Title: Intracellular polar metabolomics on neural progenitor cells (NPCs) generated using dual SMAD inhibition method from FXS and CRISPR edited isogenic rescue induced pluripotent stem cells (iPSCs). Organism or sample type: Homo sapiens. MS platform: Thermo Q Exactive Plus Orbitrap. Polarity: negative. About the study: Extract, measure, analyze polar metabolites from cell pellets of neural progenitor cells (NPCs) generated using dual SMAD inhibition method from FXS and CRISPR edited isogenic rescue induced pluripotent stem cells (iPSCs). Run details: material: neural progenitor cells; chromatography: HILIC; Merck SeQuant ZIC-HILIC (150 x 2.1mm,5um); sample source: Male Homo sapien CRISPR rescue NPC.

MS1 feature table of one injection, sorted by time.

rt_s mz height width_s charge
380 96.044 1.0e5 30 -
380 181.050 9.9e4 27 -
380 137.071 9.8e4 19 -
380 117.045 9.8e4 9 -
380 123.030 9.7e4 10 -
380 151.025 9.6e4 17 -
380 100.003 9.4e4 40 -
380 201.089 9.3e4 9 -
380 233.078 9.2e4 14 -
380 146.024 9.2e4 24 -
380 149.071 8.4e4 7 -
380 190.061 8.1e4 7 -
382 171.138 1.8e5 110 -
382 94.976 1.4e5 6 -
382 218.068 9.0e4 6 -
382 78.958 8.8e4 44 -
382 179.034 8.6e4 33 -
383 294.993 1.0e5 17 -
386 99.007 7.3e5 60 -
386 173.056 2.1e5 11 -
386 255.133 1.2e5 9 -
387 101.023 9.8e5 23 1
387 152.995 3.6e5 14 -
387 294.888 1.3e5 36 -
387 326.188 9.8e4 86 -
387 168.049 9.6e4 17 -
389 292.892 8.4e5 64 -
389 297.153 2.5e5 84 -
389 290.037 2.4e5 14 -
389 94.976 1.5e5 11 -
389 170.081 9.5e4 30 -
389 370.869 1.4e5 60 -
390 311.169 5.4e5 86 -
390 110.974 2.1e5 100 -
390 199.170 1.8e5 111 -
392 133.051 4.8e5 13 -
392 187.097 1.5e5 23 -
392 165.077 1.1e5 13 -
392 279.099 8.6e4 31 -
393 158.045 6.3e5 17 -
393 310.902 5.5e5 62 -
393 325.184 4.8e5 86 -
393 211.073 1.1e5 13 -
393 188.985 9.2e4 33 -
393 137.071 8.5e4 9 -
395 111.008 8.4e5 16 -
395 282.085 2.0e5 13 -
395 74.992 1.9e5 49 -
395 154.086 8.6e4 19 -
395 136.990 8.5e4 46 -
396 113.023 9.1e5 26 -
396 133.051 5.5e5 7 -
396 178.061 1.0e5 11 -
396 199.073 9.8e4 9 -
396 115.029 8.8e4 6 -
396 218.068 8.2e4 9 -
397 94.003 2.0e5 7 -
397 120.019 1.5e5 11 -
397 376.119 1.5e5 17 1
397 158.035 1.1e5 11 -
397 142.040 1.1e5 10 -
397 162.030 1.1e5 11 -
397 155.035 1.0e5 10 -
397 251.101 9.4e4 7 -
397 115.014 8.4e4 7 -
397 132.029 8.1e4 9 -
399 94.976 1.5e5 13 -
400 152.001 5.4e5 70 -
400 265.148 2.0e5 84 -
400 145.061 1.1e5 23 -
402 140.985 5.9e5 59 -
402 288.022 2.4e5 13 -
402 139.006 2.0e5 77 -
402 238.127 1.2e5 86 -
402 193.090 9.0e4 7 -
403 82.028 8.7e5 10 -
403 164.046 2.7e5 9 -
403 96.055 2.4e5 9 -
403 254.015 2.3e5 50 -
403 140.071 2.1e5 92 -
403 162.078 1.9e5 19 -
403 110.043 1.5e5 10 -
403 223.073 1.5e5 7 -
403 229.084 1.3e5 10 -
403 128.009 1.1e5 14 -
403 132.037 1.1e5 10 -
403 215.093 9.6e4 14 -
403 146.024 9.3e4 10 -
405 171.067 9.8e5 9 -
405 101.023 9.4e5 10 -
405 134.035 9.2e5 9 -
405 130.040 9.0e5 9 -
405 122.035 8.5e5 9 -
405 133.051 7.9e5 7 1
405 136.050 7.7e5 19 -
405 186.078 6.9e5 19 -
405 150.066 6.2e5 19 -
405 147.067 6.2e5 9 -
405 175.062 5.9e5 9 -
405 105.018 5.4e5 19 -
405 198.078 4.7e5 21 -
405 108.019 4.6e5 16 -
405 172.062 4.5e5 19 -
405 144.056 3.9e5 9 -
405 173.046 3.6e5 19 -
405 187.062 3.6e5 21 -
405 160.051 3.5e5 10 -
405 173.082 3.4e5 14 -
405 146.035 3.3e5 20 -
405 133.040 3.2e5 9 -
405 213.089 3.2e5 9 -
405 184.062 3.1e5 20 -
405 119.024 3.1e5 7 -
405 214.073 2.7e5 21 -
405 183.067 2.6e5 9 -
405 188.057 2.5e5 9 -
405 201.077 2.5e5 19 -
405 116.024 2.4e5 19 -
405 123.019 2.3e5 9 -
405 174.066 2.3e5 7 -
405 152.045 2.2e5 10 -
405 200.093 2.2e5 10 -
405 161.082 2.2e5 9 -
405 150.030 2.1e5 9 -
405 185.082 2.1e5 7 -
405 212.094 2.0e5 14 -
405 119.060 2.0e5 19 -
405 204.088 1.8e5 17 -
405 89.013 1.7e5 9 -
405 166.061 1.7e5 13 -
405 138.030 1.7e5 10 -
405 200.057 1.7e5 17 -
405 158.071 1.6e5 20 -
405 191.093 1.4e5 14 -
405 142.040 1.4e5 6 -
405 182.046 1.4e5 9 -
405 178.061 1.4e5 6 -
405 177.040 1.3e5 20 -
405 135.019 1.3e5 9 -
405 135.011 1.3e5 77 -
405 170.046 1.3e5 7 -
405 205.072 1.2e5 19 -
405 213.077 1.1e5 19 -
405 126.018 1.0e5 13 -
405 212.057 1.0e5 17 -
405 188.093 9.7e4 19 -
405 98.035 9.5e4 7 -
405 150.055 8.9e4 47 -
405 141.066 8.7e4 49 -
405 217.072 8.7e4 19 -
405 196.028 8.6e4 20 -
405 354.083 1.3e5 14 -
406 85.028 8.2e5 10 -
406 225.089 2.8e5 9 -
406 196.062 2.6e5 19 -
406 156.056 2.1e5 9 -
406 169.051 2.1e5 7 -
406 163.039 1.8e5 16 -
406 239.105 1.7e5 9 -
406 187.108 1.5e5 17 -
406 176.082 1.4e5 6 -
406 203.057 1.2e5 9 -
406 185.046 1.1e5 20 -
406 153.030 9.2e4 6 -
406 282.111 8.8e4 13 -
406 251.105 8.4e4 9 -
406 222.078 8.2e4 7 -
406 258.099 7.9e4 13 -
407 237.124 7.0e5 90 -
407 151.060 6.3e5 14 -
407 383.123 3.7e5 10 1
407 78.965 3.4e5 128 -
407 202.048 2.6e5 16 -
407 209.030 1.7e5 46 -
407 367.118 1.1e5 32 1
407 413.999 1.0e5 13 1
407 102.018 1.0e5 43 -
407 119.049 9.2e4 9 -
407 157.086 8.4e4 36 -
407 242.041 8.0e4 11 -
409 391.155 1.5e5 14 1
409 432.009 1.3e5 12 -
410 149.044 5.6e5 21 -
410 135.043 4.1e5 100 -
412 222.044 1.9e5 18 -
413 216.098 8.8e5 17 -
413 156.943 3.2e5 66 -
413 339.200 2.2e5 86 -
415 91.029 4.8e5 6 -
415 328.964 1.2e5 23 -
415 124.006 1.2e5 54 -
415 311.902 1.2e5 23 -
415 312.899 9.5e4 62 -
415 284.974 9.2e4 17 -
415 94.991 9.1e4 20 -
415 245.043 1.2e5 10 -
416 87.007 9.2e5 101 -
416 174.954 7.5e5 72 -
416 239.140 2.7e5 92 -
416 293.891 1.7e5 66 -
